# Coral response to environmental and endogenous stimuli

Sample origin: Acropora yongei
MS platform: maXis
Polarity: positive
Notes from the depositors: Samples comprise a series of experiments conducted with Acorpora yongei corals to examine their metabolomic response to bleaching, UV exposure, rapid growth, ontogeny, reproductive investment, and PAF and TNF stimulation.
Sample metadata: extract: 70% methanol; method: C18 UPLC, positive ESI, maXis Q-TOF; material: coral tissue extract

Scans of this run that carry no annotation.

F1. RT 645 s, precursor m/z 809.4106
major (>33%) at m/z 472.902; 430.923; 150.128; 200.949; 401.933; 158.965; 362.932; 469.915; 226.950; 265.960; 650.872; 275.090; 327.147; 404.917.

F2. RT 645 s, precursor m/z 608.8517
major (>33%) at m/z 200.954; 226.953; 158.964.
moderate (8-33%) at m/z 477.275; 239.091; 195.096; 270.979; 576.897; 321.249; 546.073; 606.393; 543.314; 393.288; 336.925.

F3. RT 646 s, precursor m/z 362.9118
major (>33%) at m/z 158.962; 226.951; 90.976.
moderate (8-33%) at m/z 137.134; 230.059; 148.115; 240.059; 227.158; 291.154; 307.151; 150.132; 360.359; 215.036; 232.051.

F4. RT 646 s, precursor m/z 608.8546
major (>33%) at m/z 200.952; 158.964.
moderate (8-33%) at m/z 265.961; 336.929; 404.915; 226.949; 312.954; 189.085; 200.990; 384.214; 216.919; 447.904; 341.224; 393.294.

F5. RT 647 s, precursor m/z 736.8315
major (>33%) at m/z 226.955; 362.934; 430.913.
moderate (8-33%) at m/z 566.888; 634.881; 526.420; 265.959; 90.977; 734.572; 552.483; 401.929; 430.983; 466.890; 734.500.

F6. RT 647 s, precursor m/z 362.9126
major (>33%) at m/z 158.963; 230.057.
moderate (8-33%) at m/z 226.950; 345.150; 160.967; 305.253; 361.232; 128.953; 178.980; 90.974; 228.958; 240.051; 243.045; 303.170.

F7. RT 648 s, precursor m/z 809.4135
major (>33%) at m/z 226.952; 265.960; 336.926; 362.920; 333.954; 294.945; 158.962; 337.921; 437.176; 487.201; 391.322; 266.985; 309.979; 677.475.

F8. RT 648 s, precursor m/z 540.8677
major (>33%) at m/z 200.951; 336.926.
moderate (8-33%) at m/z 226.951; 265.968; 129.988; 401.944; 403.298; 197.965; 379.922; 158.961; 217.118; 243.958; 294.947; 268.937.

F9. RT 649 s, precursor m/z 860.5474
major (>33%) at m/z 792.593; 793.598; 242.934; 794.590; 362.928.
moderate (8-33%) at m/z 814.578; 216.922; 226.948; 784.162; 336.922; 792.438; 207.996; 608.870; 265.957.

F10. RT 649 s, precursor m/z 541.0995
major (>33%) at m/z 200.951; 158.963; 129.983; 538.589; 536.020; 285.227.
moderate (8-33%) at m/z 226.959; 280.258; 155.964; 130.991; 524.339; 200.990; 331.254; 197.977.

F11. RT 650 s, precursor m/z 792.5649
major (>33%) at m/z 158.964; 566.885; 362.916; 725.527; 267.190; 301.081; 790.570; 430.911; 608.885; 184.069; 449.923; 452.862; 226.951; 726.517.

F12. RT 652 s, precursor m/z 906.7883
major (>33%) at m/z 362.925; 430.913; 498.903; 226.951; 566.885; 634.876.
moderate (8-33%) at m/z 431.924; 294.940; 499.907; 404.923; 636.891; 702.842; 837.452; 432.924.

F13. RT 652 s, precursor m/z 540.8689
major (>33%) at m/z 200.952; 336.931.
moderate (8-33%) at m/z 265.958; 226.946; 362.923; 450.270; 539.347; 185.116; 271.906; 407.160; 295.161.
minor (<8%) at m/z 242.918; 243.942; 340.174.

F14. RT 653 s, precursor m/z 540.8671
major (>33%) at m/z 200.953; 158.963.
moderate (8-33%) at m/z 226.948; 265.962; 132.988; 197.977; 157.107; 198.081; 199.976; 336.929; 135.005; 367.344; 539.268; 306.935.

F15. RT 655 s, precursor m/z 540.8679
major (>33%) at m/z 200.950.
moderate (8-33%) at m/z 135.006; 266.966; 158.967; 201.956; 539.268; 129.987; 130.993; 221.969; 270.977; 251.084; 197.115; 227.960; 238.930.

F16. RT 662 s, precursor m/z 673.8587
major (>33%) at m/z 226.950; 200.948; 265.953; 336.928.
moderate (8-33%) at m/z 158.967; 472.912; 404.910; 262.264; 457.334; 613.544; 575.910; 671.446; 396.886; 405.833.

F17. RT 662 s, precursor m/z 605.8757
major (>33%) at m/z 200.951; 265.960; 226.950.
moderate (8-33%) at m/z 336.929; 207.132; 90.980; 377.291; 543.409; 228.960; 603.400; 239.960; 379.893; 539.297; 320.168.

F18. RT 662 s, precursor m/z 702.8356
major (>33%) at m/z 430.910; 362.923; 226.948.
moderate (8-33%) at m/z 294.936; 498.894; 432.923; 431.918; 634.877; 227.951.
minor (<8%) at m/z 420.882; 392.080; 645.523; 227.013; 356.976.

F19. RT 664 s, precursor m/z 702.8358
major (>33%) at m/z 226.949.
moderate (8-33%) at m/z 362.923; 158.964; 294.935; 430.910; 227.954.
minor (<8%) at m/z 431.910; 363.924; 228.957; 226.815; 255.934; 216.921; 243.941; 422.185.

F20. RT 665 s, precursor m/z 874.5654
major (>33%) at m/z 806.609; 226.947; 807.606; 430.912.
moderate (8-33%) at m/z 158.961; 362.923; 469.918; 498.898; 770.851; 126.092; 552.358; 432.925; 829.519; 575.486.

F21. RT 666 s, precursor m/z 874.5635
major (>33%) at m/z 806.609; 807.611.
moderate (8-33%) at m/z 226.952; 362.928; 462.869; 808.573; 498.897; 464.909; 401.933; 808.643; 430.917; 464.167; 469.908; 808.624.

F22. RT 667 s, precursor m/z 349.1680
major (>33%) at m/z 230.062; 173.013; 291.153; 179.055; 257.274; 333.235; 347.164; 129.986.
moderate (8-33%) at m/z 318.144; 347.335.

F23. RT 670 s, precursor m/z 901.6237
major (>33%) at m/z 226.951; 362.929; 558.863; 566.886; 498.925; 294.946; 158.965; 404.925; 897.693; 420.884; 430.928; 540.895; 270.979; 556.878.

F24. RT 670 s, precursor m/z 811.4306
major (>33%) at m/z 404.919; 336.927; 226.952; 472.893; 265.962; 430.919; 469.920; 807.681; 150.128.
moderate (8-33%) at m/z 807.616; 378.917; 362.923; 808.479; 498.902.

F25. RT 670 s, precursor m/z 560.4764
major (>33%) at m/z 226.953.
moderate (8-33%) at m/z 208.943; 445.371; 359.874; 303.162; 446.375; 232.916; 325.120; 451.371; 434.376; 150.931; 265.961; 387.269; 163.147.

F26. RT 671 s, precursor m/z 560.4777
major (>33%) at m/z 228.958; 226.949; 352.894; 329.250; 378.941; 200.958; 239.976; 420.891; 489.356; 242.926; 490.418; 430.925; 160.968; 340.907.

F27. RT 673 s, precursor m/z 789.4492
major (>33%) at m/z 563.464; 226.952; 294.934; 564.471; 184.074; 362.935; 552.256; 265.963.
moderate (8-33%) at m/z 286.251; 158.969; 310.939; 129.984; 227.958; 529.032.

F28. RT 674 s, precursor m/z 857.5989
major (>33%) at m/z 447.900; 226.952; 158.967; 446.894; 498.896; 230.926; 379.916.
moderate (8-33%) at m/z 430.908; 406.952; 381.908; 498.930; 815.415; 253.107; 608.872.

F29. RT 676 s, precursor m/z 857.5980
major (>33%) at m/z 158.962; 430.911; 362.916; 514.882; 336.925; 378.906; 294.939; 659.901; 787.570; 243.946; 379.912; 404.922; 466.885; 634.859.

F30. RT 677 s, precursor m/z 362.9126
major (>33%) at m/z 158.962.
moderate (8-33%) at m/z 230.057; 232.060; 205.159; 344.241; 226.950; 240.054.
minor (<8%) at m/z 249.108; 91.978; 135.114; 148.110; 90.976; 361.179; 204.148.

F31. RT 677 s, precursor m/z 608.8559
major (>33%) at m/z 200.951.
moderate (8-33%) at m/z 226.948; 158.965; 197.978; 404.904; 265.961; 214.968; 123.120; 270.991; 310.940; 379.903; 129.984; 228.951; 239.087.

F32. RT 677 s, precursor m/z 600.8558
major (>33%) at m/z 226.951.
moderate (8-33%) at m/z 362.927; 598.517; 430.913; 598.413; 197.968; 397.917; 515.450; 298.923; 227.951; 294.938; 498.943; 536.425; 502.876.

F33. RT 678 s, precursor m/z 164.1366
major (>33%) at m/z 135.104; 134.097.
moderate (8-33%) at m/z 149.119; 120.081; 121.086; 148.113; 136.106; 94.069; 150.122; 119.074; 122.098; 108.075.
minor (<8%) at m/z 147.095; 162.111.

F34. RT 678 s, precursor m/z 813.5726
major (>33%) at m/z 336.927; 430.921; 226.951; 200.949; 404.915; 362.933; 270.974; 540.904; 811.461; 294.943; 265.962; 566.876; 498.887.
moderate (8-33%) at m/z 165.086.

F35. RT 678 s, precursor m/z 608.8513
major (>33%) at m/z 336.927; 226.952; 200.953; 265.959.
moderate (8-33%) at m/z 337.929; 430.913; 404.920; 333.947; 447.900; 549.229; 267.973; 363.935; 243.943; 477.017.

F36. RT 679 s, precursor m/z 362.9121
major (>33%) at m/z 230.062; 158.965; 90.978; 160.970; 226.949; 240.058; 233.112; 294.123.
moderate (8-33%) at m/z 233.058; 212.020; 215.021; 234.061; 361.184; 139.080.

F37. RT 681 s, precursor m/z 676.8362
major (>33%) at m/z 336.924; 226.953; 673.573; 472.900; 265.961.
moderate (8-33%) at m/z 430.918; 106.955; 362.925; 636.892; 363.939; 379.924; 652.933; 350.101; 276.153.

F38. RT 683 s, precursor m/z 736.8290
major (>33%) at m/z 226.953; 362.929; 430.911; 498.915.
moderate (8-33%) at m/z 158.964; 634.874; 265.973; 375.938; 535.155; 243.931; 428.826; 702.863; 599.858; 716.607.

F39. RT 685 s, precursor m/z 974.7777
major (>33%) at m/z 430.915; 498.904; 566.888; 226.952; 362.932.
moderate (8-33%) at m/z 702.851; 634.881; 158.964; 770.833; 568.887; 635.889; 589.403; 417.188; 363.926.

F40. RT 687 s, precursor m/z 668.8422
major (>33%) at m/z 226.950; 362.926; 430.911; 498.907; 566.886; 158.965.
moderate (8-33%) at m/z 601.548; 635.878; 666.368; 135.076; 667.319; 533.447; 216.916; 90.977.

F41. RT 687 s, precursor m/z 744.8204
major (>33%) at m/z 404.909; 226.950; 472.899; 336.925; 430.907; 469.924; 608.893.
moderate (8-33%) at m/z 341.036; 541.888; 540.890; 744.829; 404.966; 348.248; 502.884.

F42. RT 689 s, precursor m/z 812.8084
major (>33%) at m/z 226.953; 540.891; 401.930; 472.907; 537.916.
moderate (8-33%) at m/z 498.905; 430.911; 131.034; 786.845; 270.984; 381.293; 741.875; 158.961; 394.301.

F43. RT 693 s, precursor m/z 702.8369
major (>33%) at m/z 226.975.
moderate (8-33%) at m/z 362.965; 158.980; 294.968; 430.960.
minor (<8%) at m/z 363.963; 498.960; 560.487; 570.934; 634.969; 364.342; 431.964; 566.952; 452.882.

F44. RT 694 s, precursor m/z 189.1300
major (>33%) at m/z 134.111; 149.135; 174.146.
moderate (8-33%) at m/z 175.138; 122.104; 173.133; 148.123; 119.082; 150.134; 135.115; 172.128; 151.137; 145.106; 161.121.

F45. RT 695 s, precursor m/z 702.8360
major (>33%) at m/z 226.951.
moderate (8-33%) at m/z 362.924; 158.962; 430.910; 363.924.
minor (<8%) at m/z 294.936; 498.903; 227.957; 604.494; 586.839; 637.386; 487.217; 302.976; 635.453.

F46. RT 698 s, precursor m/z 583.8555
major (>33%) at m/z 226.949; 158.961.
moderate (8-33%) at m/z 107.965; 381.312; 265.957; 298.940; 129.989; 160.967; 242.010; 158.986; 174.936; 227.950; 200.964; 387.277.

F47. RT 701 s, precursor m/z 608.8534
major (>33%) at m/z 200.953; 226.951.
moderate (8-33%) at m/z 129.984; 158.963; 197.971; 336.917; 266.956; 235.124; 134.998; 227.943; 606.689; 200.821; 221.975; 243.945.

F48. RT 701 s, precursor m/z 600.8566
major (>33%) at m/z 226.950; 430.911; 362.927.
moderate (8-33%) at m/z 158.961; 465.214; 498.892; 268.947; 394.885; 432.906; 447.377; 76.082; 200.951; 497.334; 556.841.

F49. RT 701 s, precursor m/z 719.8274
major (>33%) at m/z 226.949; 362.922; 158.962.
moderate (8-33%) at m/z 336.932; 310.923; 430.909; 242.927; 467.866; 379.924; 438.801; 200.956; 575.312; 402.914; 717.623.

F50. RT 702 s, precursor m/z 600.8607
major (>33%) at m/z 226.952; 430.914; 362.926.
moderate (8-33%) at m/z 498.903; 227.954; 455.382; 598.393; 433.984; 390.378; 394.883; 336.933; 515.446; 366.898; 533.489.

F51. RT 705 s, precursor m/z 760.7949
major (>33%) at m/z 226.951; 352.901.
moderate (8-33%) at m/z 362.926; 430.916; 205.205; 677.442; 502.900; 158.968; 393.300; 404.923; 294.933; 625.866; 197.119; 284.915.

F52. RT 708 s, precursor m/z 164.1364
major (>33%) at m/z 135.104; 134.096.
moderate (8-33%) at m/z 149.120; 148.113; 136.109; 150.118; 120.080; 121.083; 118.063; 93.071; 107.075; 133.089; 91.053; 94.066.

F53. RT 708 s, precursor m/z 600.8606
major (>33%) at m/z 226.951; 430.914; 362.926; 158.964.
moderate (8-33%) at m/z 566.877; 200.954; 463.260; 400.223; 294.939; 363.923; 476.143; 394.439; 252.974; 599.146.

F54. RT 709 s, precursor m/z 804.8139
major (>33%) at m/z 226.950; 634.873.
moderate (8-33%) at m/z 430.915; 362.928; 227.951; 242.934; 532.888; 146.116; 136.111; 432.913; 363.920; 336.925; 702.875; 568.902.

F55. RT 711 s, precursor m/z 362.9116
major (>33%) at m/z 158.964.
moderate (8-33%) at m/z 226.950; 90.978; 91.984; 159.117; 230.066; 270.072; 307.142; 242.059; 284.134; 159.966; 232.062; 233.055; 158.124.

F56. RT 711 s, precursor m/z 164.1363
major (>33%) at m/z 134.096; 135.104.
moderate (8-33%) at m/z 149.118; 120.081; 150.123; 136.107; 148.112.
minor (<8%) at m/z 162.128; 106.066; 149.081; 121.091; 148.071; 105.074; 147.099.

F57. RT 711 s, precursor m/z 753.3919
major (>33%) at m/z 685.437; 686.438.
moderate (8-33%) at m/z 226.951; 687.440; 685.540; 362.926; 709.383; 281.944; 430.916; 710.384.
minor (<8%) at m/z 342.859; 158.966; 286.143; 200.954.

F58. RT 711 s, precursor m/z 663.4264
major (>33%) at m/z 607.391; 551.330; 495.267; 226.950; 552.330.
moderate (8-33%) at m/z 496.269; 608.404; 278.247; 439.213; 228.953; 420.888; 609.393; 641.057; 440.186.

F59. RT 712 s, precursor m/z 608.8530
major (>33%) at m/z 336.927; 200.953; 265.961; 226.953; 404.918; 362.919.
moderate (8-33%) at m/z 134.996; 158.969; 378.899; 514.878; 402.952; 515.886; 129.987; 334.953.

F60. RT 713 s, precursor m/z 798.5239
major (>33%) at m/z 136.112.
moderate (8-33%) at m/z 226.953; 137.115; 158.965; 430.918; 362.928; 134.101; 228.953; 434.927; 179.104; 265.962; 405.910; 571.878; 447.910.

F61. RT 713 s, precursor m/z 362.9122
major (>33%) at m/z 158.962; 90.978; 226.953.
moderate (8-33%) at m/z 230.056; 91.982; 241.061; 232.052; 183.953; 242.067; 212.046; 181.087; 222.159; 231.059; 240.056.

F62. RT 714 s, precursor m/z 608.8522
major (>33%) at m/z 200.951.
moderate (8-33%) at m/z 226.947; 129.988; 265.964; 243.937; 199.981; 362.916; 607.337; 362.938; 90.977; 301.137; 573.830; 135.006; 158.961.

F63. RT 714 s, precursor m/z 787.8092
major (>33%) at m/z 226.953; 379.918.
moderate (8-33%) at m/z 362.916; 378.922; 294.939; 430.915; 242.922; 540.915; 448.916; 459.101; 181.042; 416.271; 265.956; 200.948.

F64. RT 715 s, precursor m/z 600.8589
major (>33%) at m/z 226.950; 362.927; 430.911.
moderate (8-33%) at m/z 498.897; 158.960; 294.947; 300.915; 326.882; 173.191; 336.940; 598.526; 558.568; 566.901; 244.972.

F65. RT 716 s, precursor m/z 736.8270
major (>33%) at m/z 226.951; 430.914; 362.926.
moderate (8-33%) at m/z 265.963; 431.916; 472.897; 158.962; 498.898; 432.916; 566.889; 200.950; 294.932; 216.928; 311.923.

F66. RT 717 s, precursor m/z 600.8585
major (>33%) at m/z 226.950; 362.925; 158.965; 430.913.
moderate (8-33%) at m/z 498.905; 159.973; 431.912; 565.743; 558.542; 598.399; 265.959; 335.218; 566.889; 599.003.

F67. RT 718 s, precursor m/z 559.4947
major (>33%) at m/z 216.922; 226.950; 159.008; 90.978; 230.929; 158.962; 193.118.
moderate (8-33%) at m/z 227.948; 265.956; 267.265; 357.143; 276.933; 366.899; 354.898.

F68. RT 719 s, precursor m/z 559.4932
major (>33%) at m/z 226.947; 265.957; 158.962; 557.438; 218.914.
moderate (8-33%) at m/z 217.925; 353.081; 247.167; 414.278; 366.890; 158.893; 150.124; 492.354; 362.928.

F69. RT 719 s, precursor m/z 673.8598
major (>33%) at m/z 226.952; 265.961; 200.951; 336.929; 158.965; 671.578.
moderate (8-33%) at m/z 268.943; 616.577; 159.963; 363.911; 278.053; 333.940; 106.949; 606.503.

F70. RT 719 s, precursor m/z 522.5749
major (>33%) at m/z 321.197; 336.936; 226.948; 200.950; 385.181; 385.220; 291.218; 298.919; 231.922; 453.260; 520.604; 520.781; 448.295; 399.784.

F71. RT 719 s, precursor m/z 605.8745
major (>33%) at m/z 200.951; 226.951; 158.964.
moderate (8-33%) at m/z 197.977; 265.960; 125.131; 603.439; 310.933; 227.960; 285.073; 342.165; 451.330; 230.935; 129.986.

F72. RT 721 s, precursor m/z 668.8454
major (>33%) at m/z 226.948; 362.926; 158.962; 430.909; 634.874.
moderate (8-33%) at m/z 498.913; 150.129; 186.081; 431.904; 261.911; 447.908; 394.877; 463.015; 566.880.

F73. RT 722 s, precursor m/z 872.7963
major (>33%) at m/z 226.950; 362.924; 430.913.
moderate (8-33%) at m/z 498.890; 159.964; 294.936; 213.111; 228.956; 227.956; 605.902; 702.856; 737.163; 770.853; 838.828.

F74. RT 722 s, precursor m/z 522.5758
major (>33%) at m/z 345.051; 226.954; 385.202; 247.137; 417.287; 253.015; 200.949; 216.922; 304.983; 343.294; 158.965; 406.298; 320.186; 184.889.

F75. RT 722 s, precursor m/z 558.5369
major (>33%) at m/z 226.951; 352.894; 200.962; 216.922; 354.886; 158.960; 445.374; 354.921.
moderate (8-33%) at m/z 282.947; 416.864; 218.929; 336.926; 276.963; 198.989.

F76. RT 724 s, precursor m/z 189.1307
major (>33%) at m/z 134.096; 149.121.
moderate (8-33%) at m/z 145.093; 174.110; 150.128; 158.092; 159.089; 144.081; 174.115; 160.110; 118.967; 121.076; 134.119.
minor (<8%) at m/z 75.892.

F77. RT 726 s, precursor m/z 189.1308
major (>33%) at m/z 134.095; 149.119.
moderate (8-33%) at m/z 135.097; 148.117; 159.093; 150.123; 103.054; 161.112; 107.086; 158.099; 106.901; 118.078; 146.092; 175.127.

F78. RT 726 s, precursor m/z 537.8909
major (>33%) at m/z 200.951; 129.988; 158.961; 226.955.
moderate (8-33%) at m/z 197.971; 515.305; 232.920; 194.112; 198.947; 336.914; 233.042; 136.054; 310.940; 283.043.

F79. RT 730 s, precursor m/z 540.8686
major (>33%) at m/z 200.952; 129.988.
moderate (8-33%) at m/z 135.004; 158.964; 537.577; 226.953; 336.935; 229.001; 362.911; 324.212; 384.199; 309.014; 271.122; 266.977.

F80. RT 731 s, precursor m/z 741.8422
major (>33%) at m/z 362.924; 265.961; 401.944; 336.924; 226.952; 294.942; 200.953.
moderate (8-33%) at m/z 404.914; 556.881; 583.876; 642.978; 468.975; 469.907; 430.913.

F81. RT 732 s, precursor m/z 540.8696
major (>33%) at m/z 200.973; 226.979.
moderate (8-33%) at m/z 498.339; 230.947; 135.019; 265.997; 158.985; 185.137; 379.955; 130.006; 269.003; 288.007; 201.981; 336.961.

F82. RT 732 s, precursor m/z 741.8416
major (>33%) at m/z 226.977; 336.966.
moderate (8-33%) at m/z 200.971; 158.983; 401.979; 404.961; 227.980; 362.978; 265.992; 381.349; 699.199; 113.105; 335.002; 695.929.

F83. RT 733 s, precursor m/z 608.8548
major (>33%) at m/z 200.985; 226.988.
moderate (8-33%) at m/z 158.991; 271.026; 336.986; 130.008; 362.981; 266.008; 243.984; 268.999; 339.090; 176.998; 606.219; 131.015.

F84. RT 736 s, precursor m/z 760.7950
major (>33%) at m/z 226.949.
moderate (8-33%) at m/z 420.883; 158.962; 218.914; 352.892; 336.938; 265.969; 217.088; 389.292; 404.909; 558.852; 129.989; 540.900; 227.960.

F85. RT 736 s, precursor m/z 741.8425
major (>33%) at m/z 226.951; 265.961.
moderate (8-33%) at m/z 200.948; 336.917; 362.925; 430.916; 404.908; 469.934; 294.944; 465.329; 634.906; 176.031; 216.922; 373.940.

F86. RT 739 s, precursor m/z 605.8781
major (>33%) at m/z 200.952; 265.957; 226.949; 336.931; 158.964; 129.986.
moderate (8-33%) at m/z 603.393; 197.974; 294.934; 130.990; 399.194; 251.093; 422.856; 362.912.

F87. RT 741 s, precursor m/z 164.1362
major (>33%) at m/z 135.104; 134.096.
moderate (8-33%) at m/z 120.082; 136.110; 107.073; 117.071; 149.117.
minor (<8%) at m/z 132.087; 148.110; 147.102; 146.080; 106.062; 121.084; 150.117.

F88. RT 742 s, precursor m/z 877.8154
major (>33%) at m/z 226.952; 430.912.
moderate (8-33%) at m/z 336.921; 265.963; 217.110; 362.926; 500.011; 472.905; 540.891; 363.927; 582.899; 656.058; 389.443; 294.939.

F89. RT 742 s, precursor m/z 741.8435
major (>33%) at m/z 265.961; 226.952; 336.924; 362.927; 200.953; 404.912.
moderate (8-33%) at m/z 333.937; 644.942; 230.080; 469.924; 583.891; 511.239; 264.928; 566.900.

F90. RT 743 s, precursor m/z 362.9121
major (>33%) at m/z 158.963; 226.949; 230.060.
moderate (8-33%) at m/z 233.064; 232.057; 230.083; 140.975; 229.054; 361.258; 242.053; 90.974; 159.968; 240.060; 247.831.

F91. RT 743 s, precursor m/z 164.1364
major (>33%) at m/z 135.103; 134.095; 120.081.
moderate (8-33%) at m/z 149.119; 136.108; 148.111; 122.092; 123.105; 146.100; 132.084; 106.065; 121.090; 92.052.
minor (<8%) at m/z 145.088.
